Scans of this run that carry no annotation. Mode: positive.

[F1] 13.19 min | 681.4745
mass Abund
117.0933 10.11
143.0916 10.26
214.1083 12.31
274.1736 10.99
327.8857 10.70
352.2534 10.85
381.2347 10.11
438.2934 12.17
489.3352 13.93
516.1033 11.29
574.7195 9.82
584.3851 9.53
602.0642 9.53
613.4094 9.82
627.4274 13.49
654.5644 15.54
654.7374 13.93
681.4749 100.00

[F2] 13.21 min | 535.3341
mass Abund
141.0821 9.30
162.9984 9.59
164.0035 9.59
164.9826 8.70
184.8977 8.84
211.0216 9.00
213.0131 11.69
232.2747 10.64
247.8678 8.84
272.9538 8.84
315.2135 10.35
315.9763 11.24
325.2309 10.05
371.2440 10.64
397.1567 9.30
468.3254 9.14
475.1865 8.84
535.3322 100.00

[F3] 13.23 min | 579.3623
mass Abund
135.1596 10.51
175.0492 10.64
227.0956 7.41
233.1538 9.57
237.0390 7.28
247.0827 7.41
255.0659 7.68
273.1737 7.68
327.2324 10.78
328.2436 8.22
373.1690 8.36
373.2424 10.64
384.2915 8.49
546.3034 7.28
575.4390 7.95
577.3768 7.41
577.4293 7.68
579.3633 100.00

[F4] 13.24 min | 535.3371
mass Abund
105.0733 14.81
133.0256 15.45
174.9939 14.16
181.0894 13.31
196.9966 11.80
219.1054 12.45
229.0561 13.31
235.0216 12.45
235.0917 11.59
298.3519 11.80
298.9254 13.95
301.2085 12.02
355.2530 12.23
391.1574 13.53
471.8120 17.38
491.2497 12.45
491.3070 14.81
535.3331 100.00

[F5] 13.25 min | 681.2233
mass Abund
158.9776 6.66
175.0361 8.22
175.1335 6.76
239.0280 6.66
333.1998 9.78
343.2231 11.13
367.7246 6.87
439.8488 7.18
467.2935 6.66
479.0990 6.76
488.9879 8.01
525.3689 8.53
554.3784 8.53
583.3973 7.70
635.4451 6.87
640.8788 6.97
678.9710 7.08
681.2239 100.00

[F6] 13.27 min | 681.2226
mass Abund
343.2318 13.52
391.2364 10.25
409.2665 13.66
410.2779 17.90
416.9529 10.93
438.2989 11.21
439.2904 12.98
496.8398 13.25
503.3214 10.25
513.6766 9.57
555.3854 13.93
584.4045 10.11
642.1176 10.93
653.1311 10.39
677.5280 10.52
678.3934 11.62
679.0864 11.07
681.2256 100.00

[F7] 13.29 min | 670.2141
mass Abund
101.0614 19.31
158.9723 15.41
162.9969 25.05
259.0265 14.26
296.1618 15.64
301.2148 22.07
339.1655 16.32
344.7311 20.00
380.2457 14.94
453.3019 16.55
503.3348 17.70
504.3320 17.02
504.8300 16.32
519.2289 17.70
665.9763 15.17
667.4243 27.37
668.4165 31.27
670.2178 100.00

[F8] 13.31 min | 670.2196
mass Abund
208.1383 28.83
215.1514 25.36
244.1702 26.74
269.0599 28.13
337.7142 25.70
401.1411 24.66
475.3261 25.00
495.3484 25.36
551.3713 27.09
570.7101 28.13
615.0858 26.40
621.4228 26.40
642.4412 27.09
662.6776 26.40
667.4159 92.36
667.7896 28.83
668.4182 82.68
670.2247 100.00

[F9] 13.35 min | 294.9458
mass Abund
88.9415 9.35
90.9784 17.57
115.9661 100.00
116.9734 12.89
117.9617 54.83
119.9584 12.32
126.9717 9.06
133.9774 10.06
135.0073 10.48
135.9769 11.76
143.9658 9.35
158.9714 16.28
211.9486 13.17
225.1141 9.91
229.9609 17.99
247.9760 14.73
254.1482 14.31
293.1894 8.78

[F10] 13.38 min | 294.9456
mass Abund
115.9671 100.00
116.9721 20.67
117.9614 75.29
119.9588 11.21
125.9600 10.33
133.9796 14.71
135.9732 10.86
145.0816 10.33
147.9505 11.91
151.9911 11.38
158.9667 23.46
184.8891 10.68
212.1259 11.73
214.0616 10.86
229.9662 13.83
247.9734 15.94
257.1163 11.56
293.2071 10.86

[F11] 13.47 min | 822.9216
mass Abund
117.0952 17.77
148.9429 15.64
197.1286 18.72
264.2060 17.53
283.1061 18.25
409.2599 29.62
409.3113 15.16
467.8344 20.85
525.3539 16.59
525.8763 18.96
526.3597 22.28
583.3998 16.59
641.4365 22.28
643.1545 16.59
764.6012 18.01
785.4260 16.12
817.9930 17.31
822.9160 100.00

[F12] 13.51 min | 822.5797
mass Abund
186.1311 10.13
197.0230 11.06
245.1784 9.50
273.1881 9.03
313.6986 10.28
347.0279 10.44
351.2279 10.90
352.7283 9.50
387.2366 8.88
409.2819 9.50
439.2937 13.55
583.9017 11.68
700.0081 9.50
729.2620 11.37
748.5488 9.81
752.7199 12.62
768.8349 9.81
822.5753 100.00

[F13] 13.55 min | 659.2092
mass Abund
221.0071 12.32
361.9067 12.50
409.2708 11.60
415.7268 13.77
424.2926 15.39
431.7801 11.60
460.3139 12.14
464.9918 11.05
480.3257 11.41
511.3395 20.10
525.3518 11.23
576.3920 13.05
642.4384 11.77
647.4516 11.23
647.9474 12.32
655.0156 12.87
657.4651 12.14
659.2053 100.00

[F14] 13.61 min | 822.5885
mass Abund
157.1044 10.68
264.1870 9.81
389.2647 8.23
400.2647 8.08
409.3159 12.41
409.7767 10.97
438.2961 8.95
438.7946 8.08
467.3321 9.23
497.3448 17.32
548.3640 8.37
570.4144 10.97
583.3827 10.10
700.0397 9.52
763.2615 10.53
811.4686 8.95
816.9938 10.53
822.5768 100.00

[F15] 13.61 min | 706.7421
mass Abund
186.1240 10.85
198.9995 16.86
322.2143 9.68
327.2300 9.23
342.2293 9.68
373.2394 15.83
416.8065 12.46
431.2813 10.71
432.1115 9.39
439.7820 10.12
467.3321 10.27
469.3369 9.68
473.1604 10.85
496.8124 9.83
498.0011 10.41
692.2245 10.85
703.4839 10.85
706.7374 100.00

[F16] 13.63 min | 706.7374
mass Abund
108.0861 15.91
272.9109 13.64
286.9560 15.70
357.2293 15.70
374.2221 15.49
379.2537 14.67
408.7931 17.57
417.7607 13.64
431.3111 15.09
445.3357 14.67
449.9750 13.84
454.9775 15.70
469.9787 14.26
504.3473 14.47
605.7377 14.67
673.4509 17.57
679.4537 14.88
706.7430 100.00

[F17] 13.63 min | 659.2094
mass Abund
90.9796 20.71
254.0591 17.95
299.2073 24.02
303.1819 17.40
382.9016 17.67
395.7513 21.26
402.2637 19.06
409.2594 19.06
437.2009 17.67
455.2278 18.22
460.8310 18.22
531.3525 23.20
597.3951 19.06
600.0803 18.22
611.1365 18.77
655.4799 20.98
655.7497 21.53
659.2153 100.00

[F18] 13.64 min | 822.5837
mass Abund
175.1334 11.77
177.1174 15.47
228.8245 12.13
255.1725 10.72
322.2083 14.76
365.1861 10.55
380.7475 13.71
389.1195 12.66
496.3343 13.71
496.8260 12.48
504.0170 10.72
525.3459 20.21
583.4024 11.43
640.9288 11.25
670.9619 13.88
679.5626 10.72
776.6823 11.43
822.5804 100.00

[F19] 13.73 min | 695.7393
mass Abund
177.1215 12.10
221.0045 12.10
337.7364 9.95
351.7397 10.72
400.2739 10.11
415.9542 11.64
430.2984 11.94
435.9547 12.25
496.4113 10.11
517.3566 9.95
525.3694 11.03
569.8826 11.94
604.4243 10.41
613.4703 10.26
648.1127 9.95
663.9992 10.41
691.9652 10.57
695.7361 100.00

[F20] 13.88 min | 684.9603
mass Abund
179.1137 37.71
341.9676 37.18
344.7118 37.71
357.0144 32.98
402.2544 43.45
417.7755 35.61
422.7801 37.18
445.9255 34.04
467.8112 34.04
473.3050 39.28
545.3619 36.14
577.3874 32.98
643.4631 37.18
681.2991 32.98
681.5175 33.51
682.2079 36.14
682.9662 35.08
684.9650 100.00

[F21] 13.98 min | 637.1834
mass Abund
115.0117 11.11
132.9862 10.95
158.9646 26.47
226.9561 13.40
259.1313 11.44
399.9740 13.89
415.2813 10.95
431.0724 10.79
437.1919 12.91
438.2757 16.18
496.3286 18.95
525.4331 16.50
525.8594 18.63
554.8516 13.73
603.3985 12.91
611.5122 13.73
635.1573 11.44
637.1806 100.00

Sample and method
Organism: Mus musculus
Mass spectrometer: maXis
Study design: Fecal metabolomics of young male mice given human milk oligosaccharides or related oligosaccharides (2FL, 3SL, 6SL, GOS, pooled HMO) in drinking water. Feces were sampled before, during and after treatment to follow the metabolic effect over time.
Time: day after treatment: d8
Treatment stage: Post-treatment
Method: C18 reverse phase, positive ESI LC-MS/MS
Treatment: 6SL in drinking water
Material: feces
